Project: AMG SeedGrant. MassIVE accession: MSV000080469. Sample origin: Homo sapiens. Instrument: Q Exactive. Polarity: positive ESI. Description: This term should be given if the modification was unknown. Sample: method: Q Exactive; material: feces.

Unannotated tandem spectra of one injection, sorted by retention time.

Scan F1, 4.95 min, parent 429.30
81.070 (141), 95.086 (102), 109.101 (208), 139.112 (69), 207.092 (105), 227.143 (82), 245.153 (192), 255.174 (104), 271.170 (178), 273.184 (183), 375.267 (106), 393.279 (438), 411.289 (999), 429.302 (579)

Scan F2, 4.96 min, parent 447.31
81.070 (100), 109.102 (160), 157.122 (62), 245.153 (128), 255.174 (108), 267.175 (118), 271.169 (176), 273.185 (129), 285.184 (102), 355.226 (66), 393.278 (363), 411.289 (901), 429.300 (999), 447.315 (878)

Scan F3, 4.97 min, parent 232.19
102.055 (77), 103.039 (47), 120.065 (48), 130.159 (9), 156.174 (154), 174.185 (247), 186.185 (56), 214.180 (271), 232.190 (999)

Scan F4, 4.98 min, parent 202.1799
156.175 (77), 174.185 (999), 184.169 (380), 202.180 (892)

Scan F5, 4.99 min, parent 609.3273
89.060 (82), 133.086 (46), 317.149 (174), 331.165 (87), 484.244 (999), 609.326 (856)

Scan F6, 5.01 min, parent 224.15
77.006 (88), 95.016 (235), 113.964 (44), 115.058 (50), 133.068 (999), 141.959 (42), 151.079 (130), 155.974 (147), 156.982 (92), 159.969 (60), 177.956 (91), 200.972 (332), 201.130 (838), 219.141 (44)

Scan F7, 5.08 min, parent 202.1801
156.174 (52), 174.185 (999), 184.169 (353), 202.180 (426)

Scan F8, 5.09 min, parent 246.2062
156.175 (73), 184.170 (999), 218.211 (115), 246.206 (42)

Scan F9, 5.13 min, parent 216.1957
87.045 (68), 156.175 (126), 174.185 (999), 198.185 (153), 216.196 (529)

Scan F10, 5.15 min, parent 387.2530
125.096 (74), 245.153 (111), 309.184 (57), 323.235 (117), 324.241 (62), 333.221 (94), 351.231 (493), 369.242 (999), 370.245 (69), 387.256 (172)

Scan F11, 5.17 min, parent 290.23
184.169 (999), 262.237 (63), 290.232 (121)

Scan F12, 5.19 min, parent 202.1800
156.175 (70), 174.185 (999), 184.169 (338), 202.180 (549)

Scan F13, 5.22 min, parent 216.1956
81.070 (51), 85.102 (45), 87.045 (63), 95.086 (56), 155.143 (88), 156.175 (142), 170.154 (46), 174.185 (999), 188.165 (51), 198.185 (272), 199.169 (265), 216.196 (890)

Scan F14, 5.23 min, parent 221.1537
81.071 (469), 95.086 (188), 107.086 (226), 109.065 (336), 113.096 (196), 121.101 (205), 123.081 (109), 147.117 (110), 161.133 (354), 175.148 (288), 185.132 (351), 203.143 (623), 203.180 (238), 221.153 (999)

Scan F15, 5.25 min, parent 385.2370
121.065 (190), 135.080 (214), 147.080 (179), 171.080 (93), 173.096 (188), 187.148 (92), 225.127 (84), 233.154 (77), 321.221 (355), 331.205 (247), 339.231 (101), 349.216 (384), 367.226 (999), 385.237 (90)

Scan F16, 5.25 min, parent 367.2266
121.065 (245), 135.080 (217), 147.080 (196), 161.096 (79), 171.080 (100), 173.096 (233), 187.148 (133), 207.138 (69), 233.153 (82), 321.221 (301), 331.205 (177), 339.232 (75), 349.216 (295), 367.226 (999)

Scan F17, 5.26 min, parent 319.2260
81.070 (44), 95.086 (53), 107.086 (58), 135.117 (40), 145.101 (58), 163.111 (85), 175.112 (52), 187.148 (40), 207.138 (41), 219.138 (46), 273.221 (82), 283.205 (161), 301.216 (999), 319.226 (328)

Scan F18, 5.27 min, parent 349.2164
121.065 (78), 135.080 (250), 147.080 (111), 147.117 (39), 173.096 (42), 189.127 (45), 197.133 (40), 209.132 (51), 215.143 (37), 223.148 (66), 241.158 (53), 321.220 (69), 331.205 (419), 349.217 (999)

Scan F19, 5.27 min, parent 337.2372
81.071 (155), 95.086 (172), 107.086 (92), 121.102 (207), 159.117 (141), 163.111 (255), 177.127 (154), 185.133 (136), 189.127 (203), 221.154 (244), 283.205 (355), 301.216 (999), 319.226 (547), 337.237 (660)

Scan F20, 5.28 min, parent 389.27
147.117 (94), 173.132 (90), 181.122 (81), 195.138 (93), 207.138 (95), 233.153 (78), 275.200 (75), 326.254 (190), 335.236 (328), 353.247 (999), 354.250 (84), 371.258 (600), 372.266 (201), 389.267 (823)

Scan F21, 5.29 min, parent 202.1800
156.174 (45), 174.185 (999), 184.169 (375), 202.180 (566)

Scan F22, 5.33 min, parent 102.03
79.018 (999), 88.024 (853), 97.029 (73)

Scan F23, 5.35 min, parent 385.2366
121.065 (72), 135.080 (78), 147.080 (59), 161.096 (52), 171.080 (52), 173.096 (98), 187.148 (43), 213.128 (119), 231.138 (159), 321.221 (233), 331.205 (118), 349.216 (230), 367.226 (704), 385.237 (999)

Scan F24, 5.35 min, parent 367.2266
121.065 (90), 135.080 (79), 147.080 (80), 147.117 (46), 171.081 (47), 173.096 (170), 185.132 (126), 187.148 (43), 225.127 (50), 231.138 (370), 321.221 (503), 331.204 (110), 349.215 (226), 367.227 (999)

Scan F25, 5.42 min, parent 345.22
146.060 (137), 147.055 (222), 172.039 (38), 205.061 (74), 206.068 (124), 207.076 (79), 216.064 (34), 219.076 (194), 284.201 (288), 285.196 (999), 327.205 (51), 328.189 (41)

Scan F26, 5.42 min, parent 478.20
89.060 (27), 221.154 (13), 269.129 (13), 271.108 (26), 297.123 (168), 387.157 (29), 390.181 (18), 432.186 (12), 450.201 (273), 460.186 (408), 478.197 (999)

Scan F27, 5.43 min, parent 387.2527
97.065 (93), 109.065 (71), 145.101 (41), 199.148 (34), 209.132 (30), 305.225 (55), 323.236 (598), 333.221 (96), 351.231 (263), 369.242 (999), 387.252 (227)

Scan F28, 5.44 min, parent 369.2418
97.065 (68), 109.065 (60), 145.101 (111), 147.080 (69), 173.096 (67), 197.133 (42), 199.148 (90), 209.132 (79), 227.144 (51), 305.226 (92), 323.237 (999), 333.221 (135), 351.231 (348), 369.242 (961)

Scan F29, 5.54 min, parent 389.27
89.060 (28), 95.086 (54), 131.085 (29), 147.117 (30), 175.112 (29), 195.138 (28), 287.201 (82), 317.227 (53), 325.252 (53), 335.237 (273), 353.247 (593), 371.257 (529), 372.231 (32), 389.269 (999)

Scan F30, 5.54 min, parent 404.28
125.096 (177), 145.101 (176), 147.117 (68), 199.149 (73), 246.186 (70), 294.222 (74), 305.226 (88), 322.253 (920), 332.237 (205), 340.267 (79), 350.248 (819), 368.258 (999), 386.269 (500), 404.280 (497)

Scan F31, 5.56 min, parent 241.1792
81.070 (155), 93.070 (47), 95.086 (79), 97.102 (44), 107.086 (47), 109.101 (51), 121.101 (96), 123.117 (97), 135.117 (55), 141.127 (400), 177.163 (107), 181.159 (366), 223.170 (72), 241.179 (999)

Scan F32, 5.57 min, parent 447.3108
133.065 (143), 147.117 (44), 289.216 (50), 393.280 (64), 411.289 (193), 429.300 (999)

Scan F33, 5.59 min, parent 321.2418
81.070 (137), 95.086 (167), 109.101 (108), 121.101 (162), 135.117 (106), 139.076 (91), 161.133 (77), 189.163 (125), 191.179 (914), 197.117 (84), 229.195 (120), 285.220 (191), 303.231 (999), 321.241 (325)

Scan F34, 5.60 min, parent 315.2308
81.070 (110), 95.086 (270), 121.065 (999), 135.080 (159), 135.117 (79), 137.132 (144), 147.080 (121), 149.132 (92), 163.148 (738), 173.096 (122), 177.164 (111), 271.205 (113), 297.221 (370), 315.231 (337)

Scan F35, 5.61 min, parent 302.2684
81.071 (10), 88.077 (19), 95.086 (11), 97.102 (11), 109.102 (17), 165.164 (58), 172.097 (19), 189.164 (35), 207.175 (10), 242.248 (37), 256.263 (204), 284.260 (44), 285.190 (43), 302.270 (999)

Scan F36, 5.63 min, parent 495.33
81.071 (63), 89.060 (127), 109.102 (58), 133.086 (144), 137.060 (229), 145.101 (46), 165.091 (216), 219.138 (68), 305.249 (65), 423.288 (140), 441.299 (79), 459.309 (258), 477.322 (316), 495.331 (999)

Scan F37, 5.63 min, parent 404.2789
89.060 (100), 145.101 (142), 147.117 (189), 294.222 (70), 322.252 (738), 323.238 (86), 332.238 (91), 340.265 (208), 342.279 (169), 350.248 (313), 368.259 (618), 369.244 (198), 386.269 (999), 404.280 (666)

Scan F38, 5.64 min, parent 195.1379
93.070 (107), 95.086 (329), 107.086 (106), 109.101 (999), 111.081 (333), 123.117 (129), 125.096 (300), 135.117 (101), 139.075 (404), 149.132 (652), 151.148 (259), 153.091 (99), 167.143 (545), 195.138 (402)

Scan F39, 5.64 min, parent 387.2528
95.086 (35), 119.086 (34), 145.101 (44), 147.117 (143), 173.096 (37), 285.186 (48), 305.225 (35), 323.236 (999), 333.221 (103), 351.231 (302), 369.242 (757), 387.253 (109)

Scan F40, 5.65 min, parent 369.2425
95.086 (57), 107.086 (47), 109.102 (40), 145.101 (126), 147.117 (57), 197.132 (40), 199.148 (50), 239.179 (43), 293.189 (44), 305.226 (103), 323.236 (999), 333.220 (108), 351.231 (361), 369.242 (566)

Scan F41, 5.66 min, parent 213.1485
95.086 (331), 109.101 (961), 111.081 (211), 121.101 (108), 123.117 (139), 125.096 (245), 135.117 (157), 139.075 (474), 141.054 (117), 149.132 (592), 151.148 (562), 153.091 (119), 167.143 (506), 195.138 (999)

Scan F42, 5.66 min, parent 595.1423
149.023 (343), 155.010 (102), 193.049 (999), 211.036 (51), 229.047 (41), 234.977 (35), 237.075 (656), 291.002 (53), 385.091 (549), 429.118 (313), 533.106 (40), 577.133 (832)

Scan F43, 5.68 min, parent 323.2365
95.050 (19), 95.086 (19), 133.101 (20), 145.101 (148), 147.117 (19), 197.133 (23), 199.148 (19), 201.164 (84), 203.143 (25), 239.178 (21), 263.162 (26), 287.201 (19), 305.224 (25), 323.236 (999)

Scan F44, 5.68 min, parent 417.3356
95.086 (78), 109.101 (159), 127.112 (69), 161.132 (77), 215.180 (76), 253.193 (64), 255.210 (78), 271.204 (75), 273.221 (216), 299.236 (62), 363.305 (81), 381.316 (725), 399.327 (573), 417.337 (999)

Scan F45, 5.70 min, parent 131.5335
86.097 (153), 87.005 (89), 88.005 (999), 97.010 (863), 106.015 (49), 113.964 (80), 115.964 (340), 116.972 (77)

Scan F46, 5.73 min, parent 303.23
81.070 (416), 93.070 (182), 95.086 (198), 107.086 (320), 109.101 (176), 119.086 (271), 123.080 (485), 133.101 (166), 135.117 (630), 153.091 (502), 159.116 (182), 267.210 (216), 285.220 (430), 303.232 (999)

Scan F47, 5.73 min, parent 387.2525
95.086 (43), 105.070 (37), 107.086 (35), 145.101 (95), 147.117 (153), 197.131 (37), 243.137 (35), 293.188 (37), 305.225 (99), 323.236 (706), 333.220 (121), 351.231 (477), 369.242 (999), 387.252 (265)

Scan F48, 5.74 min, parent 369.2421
95.086 (77), 107.086 (56), 145.101 (166), 197.133 (78), 199.149 (61), 209.133 (59), 253.196 (54), 293.189 (69), 305.226 (163), 323.237 (999), 333.219 (124), 351.231 (662), 351.320 (73), 369.243 (779)

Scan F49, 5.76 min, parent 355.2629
98.984 (60), 145.101 (113), 147.117 (19), 149.132 (54), 163.148 (19), 187.036 (83), 199.148 (22), 213.164 (21), 215.179 (27), 245.153 (39), 259.169 (20), 309.257 (599), 337.252 (120), 355.263 (999)

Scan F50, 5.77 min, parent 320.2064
81.070 (235), 123.117 (999), 183.138 (152), 243.159 (503)

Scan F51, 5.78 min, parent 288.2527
88.076 (53), 116.071 (8), 120.066 (23), 203.059 (6), 204.146 (5), 226.218 (5), 242.247 (147), 270.241 (24), 288.253 (999)

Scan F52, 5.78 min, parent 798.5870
309.257 (106), 337.252 (44), 355.263 (195), 373.273 (424), 391.284 (999), 408.310 (84)

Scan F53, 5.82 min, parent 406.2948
147.117 (38), 325.252 (355), 335.237 (42), 353.247 (125), 371.258 (999), 389.268 (430), 406.295 (34)

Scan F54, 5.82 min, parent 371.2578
145.101 (106), 147.117 (305), 161.132 (36), 165.127 (62), 199.148 (44), 211.148 (37), 213.163 (35), 307.242 (111), 325.252 (999), 335.236 (126), 353.247 (266), 371.258 (756)

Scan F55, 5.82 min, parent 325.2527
95.086 (17), 123.117 (18), 145.101 (76), 147.117 (187), 159.117 (20), 161.132 (22), 165.127 (36), 199.148 (25), 211.149 (16), 213.164 (28), 215.179 (28), 255.210 (20), 307.242 (131), 325.252 (999)

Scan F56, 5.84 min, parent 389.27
145.101 (61), 147.117 (159), 165.127 (42), 307.241 (74), 325.252 (789), 335.236 (97), 353.247 (267), 371.257 (999), 389.268 (59)

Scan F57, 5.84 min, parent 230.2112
184.206 (48), 202.216 (714), 212.201 (260), 230.211 (999)

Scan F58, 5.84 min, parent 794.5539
325.252 (178), 353.247 (76), 371.258 (919), 389.268 (999), 406.295 (602)

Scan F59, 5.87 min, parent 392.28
148.120 (45), 149.023 (999), 150.027 (518), 167.034 (221), 168.037 (117), 310.260 (224), 326.256 (147), 327.259 (45), 328.262 (320), 338.253 (107), 356.263 (333), 372.261 (65), 374.269 (739), 392.281 (67)

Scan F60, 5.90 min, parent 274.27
184.206 (62), 212.201 (999), 246.242 (134), 274.273 (412)

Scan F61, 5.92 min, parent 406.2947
147.117 (31), 149.132 (32), 325.252 (350), 335.238 (35), 353.247 (118), 371.258 (999), 389.268 (395), 406.293 (38)

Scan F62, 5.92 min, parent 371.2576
145.101 (104), 147.117 (275), 161.132 (42), 165.127 (68), 199.148 (41), 211.148 (36), 213.163 (32), 307.242 (108), 325.252 (999), 335.236 (115), 353.247 (256), 371.258 (734)

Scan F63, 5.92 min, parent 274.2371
184.206 (73), 212.201 (999), 246.242 (133), 274.238 (61)

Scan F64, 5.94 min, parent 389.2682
145.101 (65), 147.117 (158), 165.128 (32), 213.163 (32), 307.241 (65), 325.252 (739), 335.237 (101), 353.247 (276), 371.258 (999), 389.268 (59)

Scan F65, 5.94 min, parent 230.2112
184.206 (36), 202.216 (999), 212.201 (373), 230.211 (675)

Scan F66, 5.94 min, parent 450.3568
109.102 (44), 229.159 (33), 269.190 (34), 271.204 (40), 285.185 (157), 287.201 (37), 379.299 (172), 397.310 (442), 415.320 (438), 433.331 (999), 450.357 (457)

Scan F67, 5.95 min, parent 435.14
98.985 (136), 389.107 (115), 394.111 (78), 407.118 (201), 412.123 (999), 430.134 (379)

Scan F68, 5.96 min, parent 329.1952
79.055 (68), 81.071 (40), 93.070 (168), 107.086 (318), 121.101 (120), 149.132 (999)

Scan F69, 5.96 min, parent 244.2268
83.086 (43), 87.045 (64), 90.092 (45), 184.170 (90), 184.206 (130), 202.216 (999), 226.216 (174), 244.227 (896)

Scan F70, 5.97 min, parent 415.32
109.101 (37), 119.086 (999), 135.080 (42), 271.205 (48), 285.184 (46), 379.299 (70), 397.310 (158), 415.320 (225)

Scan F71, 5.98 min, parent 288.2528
88.076 (403), 106.087 (997), 226.216 (57), 227.200 (194), 242.248 (69), 270.243 (68), 288.253 (999)

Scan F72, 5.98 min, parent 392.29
149.023 (999), 150.027 (522), 167.034 (257), 168.037 (113), 310.260 (90), 338.255 (45), 356.266 (120), 374.275 (118), 392.286 (36)

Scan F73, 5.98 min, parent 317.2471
83.050 (12), 95.086 (20), 97.065 (217), 109.065 (166), 109.101 (12), 123.117 (19), 177.127 (29), 203.179 (23), 217.195 (13), 255.211 (14), 273.221 (28), 281.225 (57), 299.236 (76), 317.247 (999)

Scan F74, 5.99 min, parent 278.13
216.115 (32), 218.113 (31), 227.119 (35), 228.115 (259), 229.123 (90), 237.120 (641), 238.128 (112), 239.117 (206), 246.125 (117), 248.123 (999), 251.117 (37), 255.131 (30), 260.123 (330), 278.133 (94)

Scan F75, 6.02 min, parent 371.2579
145.101 (109), 147.117 (286), 161.132 (47), 165.127 (56), 199.148 (42), 211.148 (39), 213.163 (33), 243.138 (30), 307.242 (107), 325.252 (999), 335.236 (121), 353.247 (290), 371.258 (778)

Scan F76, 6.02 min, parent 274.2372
184.206 (59), 212.201 (999), 246.243 (135), 274.238 (62)

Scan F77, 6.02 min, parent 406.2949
93.070 (60), 107.086 (108), 121.101 (49), 147.117 (35), 149.132 (690), 269.174 (55), 314.305 (30), 325.252 (347), 329.195 (221), 335.237 (46), 353.247 (135), 371.258 (999), 389.268 (434), 406.296 (40)

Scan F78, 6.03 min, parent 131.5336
86.097 (123), 87.004 (64), 88.005 (999), 97.010 (880), 106.015 (60), 113.964 (48), 115.964 (323), 116.972 (72)

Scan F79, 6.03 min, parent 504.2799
121.101 (73), 133.101 (44), 145.101 (82), 147.117 (150), 148.060 (71), 187.148 (181), 211.148 (83), 229.159 (217), 247.169 (999), 265.180 (69), 307.190 (301), 367.212 (297), 427.232 (350), 487.253 (96)

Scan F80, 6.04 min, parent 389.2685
145.101 (54), 147.117 (136), 165.127 (34), 307.242 (61), 325.252 (717), 335.236 (100), 353.247 (256), 371.258 (999), 389.268 (69)

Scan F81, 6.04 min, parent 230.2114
184.206 (51), 202.216 (999), 212.201 (387), 230.211 (916)

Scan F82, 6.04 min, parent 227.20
81.070 (169), 83.086 (999), 95.086 (219), 97.102 (223), 107.086 (147), 109.101 (179), 111.117 (143), 121.101 (253), 135.117 (360), 139.112 (162), 149.133 (158), 191.179 (621), 209.190 (282), 227.200 (145)

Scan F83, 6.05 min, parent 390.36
147.117 (29), 148.120 (26), 284.294 (127), 308.245 (29), 325.253 (14), 326.256 (329), 328.321 (69), 336.240 (41), 354.250 (115), 372.261 (438), 372.345 (16), 390.357 (999)

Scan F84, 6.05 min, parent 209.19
81.070 (200), 83.086 (187), 93.070 (146), 95.086 (340), 97.102 (182), 107.086 (208), 109.101 (303), 121.101 (367), 123.117 (137), 135.117 (389), 149.133 (216), 153.091 (123), 191.179 (999), 209.190 (911)

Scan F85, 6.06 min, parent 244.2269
83.086 (53), 85.102 (42), 87.045 (43), 95.086 (74), 109.101 (51), 183.174 (72), 184.205 (56), 202.216 (418), 226.216 (135), 227.178 (15), 227.200 (367), 244.227 (999)

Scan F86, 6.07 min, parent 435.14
98.985 (357), 99.081 (48), 271.206 (57), 329.324 (37), 369.082 (123), 389.107 (381), 394.111 (99), 399.330 (54), 407.118 (602), 412.123 (999), 430.134 (404)

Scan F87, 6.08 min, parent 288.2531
88.076 (203), 106.087 (537), 226.216 (768), 227.200 (103), 242.247 (92), 270.243 (48), 270.279 (96), 288.253 (999)

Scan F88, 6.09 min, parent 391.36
149.023 (999), 167.034 (255), 355.262 (36), 373.269 (39), 391.361 (164)

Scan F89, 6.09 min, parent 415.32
89.060 (34), 109.102 (35), 119.086 (999), 125.096 (52), 133.101 (33), 135.080 (46), 175.148 (119), 231.174 (33), 271.206 (40), 379.299 (35), 397.309 (83), 415.321 (388)

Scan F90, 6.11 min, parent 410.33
238.253 (190), 256.262 (124), 321.257 (34), 339.267 (153), 357.278 (999), 375.283 (101), 392.256 (76)

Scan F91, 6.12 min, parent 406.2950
93.070 (54), 107.086 (47), 147.117 (35), 149.132 (315), 269.174 (31), 325.252 (349), 329.195 (106), 335.238 (38), 353.247 (133), 371.258 (999), 389.268 (486), 406.296 (42)
